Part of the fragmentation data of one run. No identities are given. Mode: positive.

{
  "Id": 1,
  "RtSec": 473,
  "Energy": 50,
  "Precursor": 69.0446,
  "mz": [42.9115, 45.5270, 46.0434, 58.1060, 69.0446],
  "intensity": [13, 9, 13, 11, 100]
}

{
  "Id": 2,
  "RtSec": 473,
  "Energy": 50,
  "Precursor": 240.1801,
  "mz": [57.7444, 70.3293, 72.1313, 79.4818, 224.5557],
  "intensity": [100, 90, 96, 84, 98]
}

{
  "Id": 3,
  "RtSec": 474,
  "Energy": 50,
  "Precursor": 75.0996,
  "mz": [47.0684, 75.0996],
  "intensity": [8, 100]
}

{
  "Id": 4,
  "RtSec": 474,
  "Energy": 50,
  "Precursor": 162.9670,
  "mz": [43.3037, 51.2914, 56.8151, 68.0251, 78.0180, 121.5384, 153.0122],
  "intensity": [92, 88, 99, 88, 84, 92, 100]
}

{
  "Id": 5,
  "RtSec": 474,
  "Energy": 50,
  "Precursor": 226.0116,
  "mz": [54.1913, 67.7786, 74.6158, 91.9963, 144.1789, 175.5663],
  "intensity": [91, 94, 87, 96, 100, 97]
}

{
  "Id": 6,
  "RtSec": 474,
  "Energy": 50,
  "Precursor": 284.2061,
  "mz": [76.2998, 81.9676, 97.4120, 172.0200, 188.1736],
  "intensity": [100, 72, 69, 88, 87]
}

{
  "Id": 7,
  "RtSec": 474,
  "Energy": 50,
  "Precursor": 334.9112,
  "mz": [91.5409, 118.0337, 177.8943, 184.6306, 214.0709],
  "intensity": [96, 92, 92, 100, 79]
}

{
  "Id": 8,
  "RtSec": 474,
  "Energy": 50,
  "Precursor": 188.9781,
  "mz": [44.1318, 45.0725, 73.1372, 92.6406, 105.0250, 121.0410, 178.7778],
  "intensity": [96, 87, 91, 91, 85, 95, 100]
}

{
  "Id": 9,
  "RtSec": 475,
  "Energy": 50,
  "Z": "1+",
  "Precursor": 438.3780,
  "mz": [80.4357, 89.0594, 131.0798, 144.3689, 148.3421, 152.5547, 249.1581],
  "intensity": [93, 100, 77, 84, 78, 85, 79]
}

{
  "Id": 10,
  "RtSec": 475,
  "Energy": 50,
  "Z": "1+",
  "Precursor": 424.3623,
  "mz": [65.5513, 71.8916, 75.9427, 89.5713, 142.5330, 150.7501, 176.5665, 344.2953],
  "intensity": [93, 100, 92, 86, 96, 93, 93, 93]
}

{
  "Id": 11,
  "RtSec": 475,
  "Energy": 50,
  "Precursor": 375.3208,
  "mz": [68.0017, 93.9998, 144.1462, 164.0470],
  "intensity": [89, 100, 98, 90]
}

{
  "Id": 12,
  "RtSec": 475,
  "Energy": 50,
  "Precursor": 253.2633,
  "mz": [72.9626, 76.0215, 85.0755, 178.9134, 253.2637],
  "intensity": [26, 23, 25, 28, 100]
}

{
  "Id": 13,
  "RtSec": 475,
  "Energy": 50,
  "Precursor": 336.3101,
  "mz": [56.7268, 94.4629, 157.5765, 219.5466, 238.0905, 256.5703],
  "intensity": [83, 100, 92, 92, 93, 94]
}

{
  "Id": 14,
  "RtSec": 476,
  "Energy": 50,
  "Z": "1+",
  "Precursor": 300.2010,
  "mz": [55.9292, 56.5601, 82.4488, 165.4394],
  "intensity": [93, 95, 96, 100]
}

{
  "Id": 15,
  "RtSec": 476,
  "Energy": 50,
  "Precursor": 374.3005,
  "mz": [52.2643, 60.6794, 83.9840, 88.3721, 114.2485, 120.6351, 229.6231, 359.8726],
  "intensity": [89, 86, 85, 100, 80, 93, 90, 93]
}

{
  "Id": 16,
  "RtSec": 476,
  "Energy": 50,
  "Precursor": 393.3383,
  "mz": [108.8442, 148.9759, 234.9971, 322.2516],
  "intensity": [16, 23, 17, 100]
}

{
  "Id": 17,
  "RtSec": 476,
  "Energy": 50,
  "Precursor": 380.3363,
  "mz": [57.8737, 66.7604, 73.3582, 196.8602],
  "intensity": [97, 95, 93, 100]
}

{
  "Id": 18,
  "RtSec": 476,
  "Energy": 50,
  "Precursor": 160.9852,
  "mz": [45.2348, 65.5941, 70.1178, 116.1481],
  "intensity": [93, 97, 100, 97]
}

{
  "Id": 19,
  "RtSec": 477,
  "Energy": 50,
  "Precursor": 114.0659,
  "mz": [44.0494, 49.0349, 72.0808, 114.0664],
  "intensity": [100, 16, 45, 93]
}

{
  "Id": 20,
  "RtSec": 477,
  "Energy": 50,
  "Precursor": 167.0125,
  "mz": [56.9160, 83.1091, 84.9594, 154.1087],
  "intensity": [52, 52, 100, 52]
}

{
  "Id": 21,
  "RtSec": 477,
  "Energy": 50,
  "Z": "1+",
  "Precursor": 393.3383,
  "mz": [52.7870, 94.6318, 101.4281, 106.3485, 323.2562],
  "intensity": [36, 43, 34, 44, 100]
}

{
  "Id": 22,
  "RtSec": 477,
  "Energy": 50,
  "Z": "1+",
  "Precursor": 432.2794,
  "mz": [57.3426, 133.5880, 139.0631, 242.0404, 331.8033],
  "intensity": [100, 88, 96, 82, 83]
}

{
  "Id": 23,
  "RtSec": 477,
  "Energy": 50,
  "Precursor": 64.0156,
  "mz": [45.5444, 51.1000],
  "intensity": [93, 100]
}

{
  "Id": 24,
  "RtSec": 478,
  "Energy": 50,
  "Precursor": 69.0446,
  "mz": [45.8389, 52.3425, 63.5593, 66.1019, 69.0445],
  "intensity": [8, 8, 9, 8, 100]
}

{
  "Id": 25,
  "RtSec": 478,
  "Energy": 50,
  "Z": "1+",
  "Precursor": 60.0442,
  "mz": [42.0337, 43.0178, 60.0443],
  "intensity": [3, 32, 100]
}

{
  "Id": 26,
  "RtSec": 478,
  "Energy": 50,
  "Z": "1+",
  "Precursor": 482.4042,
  "mz": [59.5754, 89.4221, 238.2879, 390.5993],
  "intensity": [94, 95, 94, 100]
}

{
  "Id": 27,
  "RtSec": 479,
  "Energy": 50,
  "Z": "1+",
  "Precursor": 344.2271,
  "mz": [56.7896, 65.2180, 89.0594, 116.8299, 123.3941, 130.3457, 133.6435, 225.7738],
  "intensity": [68, 70, 100, 73, 79, 65, 67, 72]
}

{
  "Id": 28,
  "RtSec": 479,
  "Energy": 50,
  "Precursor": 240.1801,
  "mz": [52.3089, 109.4089, 141.8468, 147.6459, 158.3532],
  "intensity": [76, 100, 81, 85, 76]
}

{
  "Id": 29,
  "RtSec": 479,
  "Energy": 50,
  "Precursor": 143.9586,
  "mz": [43.0276, 72.0809, 83.5892, 107.9493],
  "intensity": [21, 100, 23, 26]
}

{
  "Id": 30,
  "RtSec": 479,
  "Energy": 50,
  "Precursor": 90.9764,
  "mz": [143.9712, 188.8671, 206.0158, 244.2666, 684.0640],
  "intensity": [99, 95, 85, 89, 100]
}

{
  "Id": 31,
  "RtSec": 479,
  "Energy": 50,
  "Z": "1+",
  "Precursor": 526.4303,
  "mz": [111.1359, 111.8805, 176.1678, 205.0071],
  "intensity": [100, 96, 97, 95]
}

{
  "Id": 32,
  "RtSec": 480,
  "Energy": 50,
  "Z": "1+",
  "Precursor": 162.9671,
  "mz": [42.1620, 42.2735, 49.7305, 50.7780, 52.0123, 54.3141, 71.0307, 92.0644, 130.7863, 148.7403],
  "intensity": [95, 82, 93, 81, 90, 96, 93, 94, 100, 94]
}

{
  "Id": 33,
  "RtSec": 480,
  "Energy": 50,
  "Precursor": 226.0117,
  "mz": [64.6497, 70.8577, 71.7350, 74.7397, 91.4211, 94.5952, 100.6082, 112.9008, 112.9939, 216.3783],
  "intensity": [84, 77, 83, 79, 81, 94, 100, 84, 78, 85]
}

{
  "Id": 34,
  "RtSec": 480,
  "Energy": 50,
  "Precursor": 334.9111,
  "mz": [54.3247, 72.6616, 80.2985, 89.2366, 127.3500, 146.6068, 152.9854, 257.4483],
  "intensity": [78, 87, 68, 63, 80, 86, 71, 100]
}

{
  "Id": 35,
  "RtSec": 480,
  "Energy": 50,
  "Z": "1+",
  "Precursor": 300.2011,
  "mz": [54.6075, 89.0598, 102.5062, 121.1209, 133.0851],
  "intensity": [83, 79, 95, 100, 96]
}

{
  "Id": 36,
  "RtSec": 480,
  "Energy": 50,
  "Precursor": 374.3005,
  "mz": [54.3702, 73.4533, 77.4993, 156.6570, 172.2683, 218.1476, 340.3420],
  "intensity": [83, 92, 75, 72, 98, 100, 87]
}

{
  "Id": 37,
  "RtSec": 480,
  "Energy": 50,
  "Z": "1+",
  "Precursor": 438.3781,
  "mz": [60.3793, 90.1345, 100.3924, 121.7894, 122.9771, 136.5547, 137.8852, 188.2670],
  "intensity": [94, 85, 87, 94, 93, 100, 92, 95]
}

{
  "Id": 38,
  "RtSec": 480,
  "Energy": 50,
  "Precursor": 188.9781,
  "mz": [45.2322, 49.4977, 50.8550, 52.8688, 95.4984, 113.8027, 156.6258, 169.9797],
  "intensity": [95, 87, 100, 86, 80, 80, 92, 95]
}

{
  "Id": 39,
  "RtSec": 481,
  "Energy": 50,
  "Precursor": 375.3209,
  "mz": [62.0299, 107.1684, 123.6938, 164.9220, 177.3521],
  "intensity": [73, 74, 79, 100, 73]
}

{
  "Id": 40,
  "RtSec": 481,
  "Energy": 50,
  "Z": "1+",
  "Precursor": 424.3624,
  "mz": [62.7265, 79.0482, 81.7387, 94.6365, 98.2491, 150.6934, 154.1871],
  "intensity": [71, 78, 96, 91, 100, 98, 75]
}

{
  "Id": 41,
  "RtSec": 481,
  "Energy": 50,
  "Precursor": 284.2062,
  "mz": [66.6798, 202.5264],
  "intensity": [93, 100]
}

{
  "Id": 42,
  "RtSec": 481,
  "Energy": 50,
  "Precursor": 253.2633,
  "mz": [63.5308, 66.9208, 253.2629],
  "intensity": [35, 41, 100]
}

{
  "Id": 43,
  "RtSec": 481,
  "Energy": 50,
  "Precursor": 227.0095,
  "mz": [59.6833, 77.8373, 86.2785, 123.0245, 134.2828, 141.5072],
  "intensity": [70, 74, 84, 73, 100, 78]
}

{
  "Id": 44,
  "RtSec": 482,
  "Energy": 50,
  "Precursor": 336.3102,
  "mz": [94.5261, 287.1178, 331.5643],
  "intensity": [100, 93, 98]
}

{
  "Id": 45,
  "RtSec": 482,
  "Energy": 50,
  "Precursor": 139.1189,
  "mz": [92.1103, 98.0962, 110.0843, 111.0925, 121.0399],
  "intensity": [100, 57, 27, 46, 55]
}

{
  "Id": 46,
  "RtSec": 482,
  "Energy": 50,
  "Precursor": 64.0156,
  "mz": [41.1849, 41.9064, 41.9174, 42.8509, 43.7895, 44.6092, 44.8496, 45.1925, 45.6702, 45.9569, 46.9939, 49.5167, 50.1337, 53.4092, 54.7728, 55.3111, 56.5235, 59.2739, 59.9069, 61.8727, 61.9372, 62.1928],
  "intensity": [94, 99, 66, 80, 96, 89, 82, 88, 91, 73, 72, 85, 81, 89, 81, 96, 97, 100, 73, 85, 85, 83]
}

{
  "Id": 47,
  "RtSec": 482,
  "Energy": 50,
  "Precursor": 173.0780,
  "mz": [40.0118, 40.9966, 42.9487, 49.0395, 51.0421, 53.9607, 63.0262, 65.9390, 74.9233, 76.0332, 78.9048, 81.8950, 86.0961, 93.0142, 95.0008, 102.8743, 124.9967, 129.9484, 130.8989, 161.8273, 173.0780],
  "intensity": [77, 91, 71, 85, 78, 85, 64, 71, 100, 86, 68, 85, 65, 68, 69, 81, 66, 77, 75, 68, 84]
}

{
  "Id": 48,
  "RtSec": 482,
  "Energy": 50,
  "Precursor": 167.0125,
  "mz": [42.9939, 56.0443, 84.9596, 93.0564],
  "intensity": [58, 63, 100, 57]
}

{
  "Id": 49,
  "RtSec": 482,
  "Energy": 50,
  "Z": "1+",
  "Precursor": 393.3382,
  "mz": [67.0974, 71.0570, 208.2343, 322.2530],
  "intensity": [15, 15, 14, 100]
}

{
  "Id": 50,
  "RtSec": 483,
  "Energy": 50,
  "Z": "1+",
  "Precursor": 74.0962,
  "mz": [46.0650, 74.0963],
  "intensity": [10, 100]
}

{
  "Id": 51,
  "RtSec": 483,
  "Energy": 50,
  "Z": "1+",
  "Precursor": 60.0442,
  "mz": [42.0337, 43.0178, 60.0443],
  "intensity": [3, 35, 100]
}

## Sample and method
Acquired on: Thermo Orbitrap Exploris 240
Run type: blank
Title: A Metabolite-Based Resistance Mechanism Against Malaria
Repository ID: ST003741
